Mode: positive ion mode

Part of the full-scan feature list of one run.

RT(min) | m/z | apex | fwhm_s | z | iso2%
1.56 | 1368.081 | 1.3e2 | 5 | 1 | -
1.56 | 855.067 | 1.1e2 | 6 | 1 | -
1.56 | 340.086 | 1.0e2 | 7 | - | -
1.56 | 398.051 | 1.0e2 | 7 | - | -
1.56 | 924.028 | 9.2e1 | 6 | 1 | -
1.56 | 768.974 | 8.8e1 | 7 | - | -
1.56 | 463.974 | 8.2e1 | 10 | - | -
1.56 | 923.035 | 7.5e1 | 6 | - | -
1.56 | 1371.086 | 6.3e1 | 5 | - | -
1.56 | 449.000 | 6.2e1 | 6 | - | -
1.56 | 1055.916 | 6.1e1 | 8 | - | -
1.56 | 609.063 | 6.0e1 | 6 | - | -
1.56 | 636.031 | 5.9e1 | 4 | - | -
1.56 | 117.037 | 5.6e1 | 6 | - | -
1.56 | 708.018 | 5.4e1 | 3 | - | -
1.56 | 633.102 | 4.8e1 | 4 | - | -
1.56 | 1422.026 | 4.8e1 | 6 | - | -
1.56 | 833.105 | 4.7e1 | 4 | - | -
1.57 | 1288.126 | 9.5e1 | 5 | 1 | -
1.57 | 147.071 | 9.2e1 | 11 | - | -
1.57 | 380.081 | 8.6e1 | 8 | - | -
1.57 | 1058.913 | 7.6e1 | 6 | - | -
1.57 | 397.056 | 7.4e1 | 7 | - | -
1.57 | 633.092 | 6.2e1 | 5 | - | -
1.57 | 407.017 | 6.1e1 | 6 | - | -
1.57 | 571.097 | 6.0e1 | 7 | - | -
1.57 | 585.113 | 5.9e1 | 8 | 1 | -
1.57 | 922.032 | 5.8e1 | 4 | - | -
1.57 | 1366.087 | 5.7e1 | 5 | 1 | -
1.57 | 1052.912 | 5.0e1 | 9 | - | -
1.57 | 693.009 | 4.9e1 | 9 | - | -
1.57 | 920.035 | 4.8e1 | 6 | - | -
1.58 | 854.061 | 9.0e1 | 5 | - | -
1.58 | 464.967 | 8.7e1 | 8 | - | -
1.58 | 1056.917 | 6.9e1 | 9 | - | -
1.58 | 1425.004 | 6.3e1 | 8 | - | -
1.59 | 1426.001 | 1.3e2 | 8 | 1 | 71
1.59 | 706.016 | 9.4e1 | 8 | - | -
1.59 | 114.039 | 7.4e1 | 8 | - | -
1.59 | 1054.937 | 6.0e1 | 7 | - | -
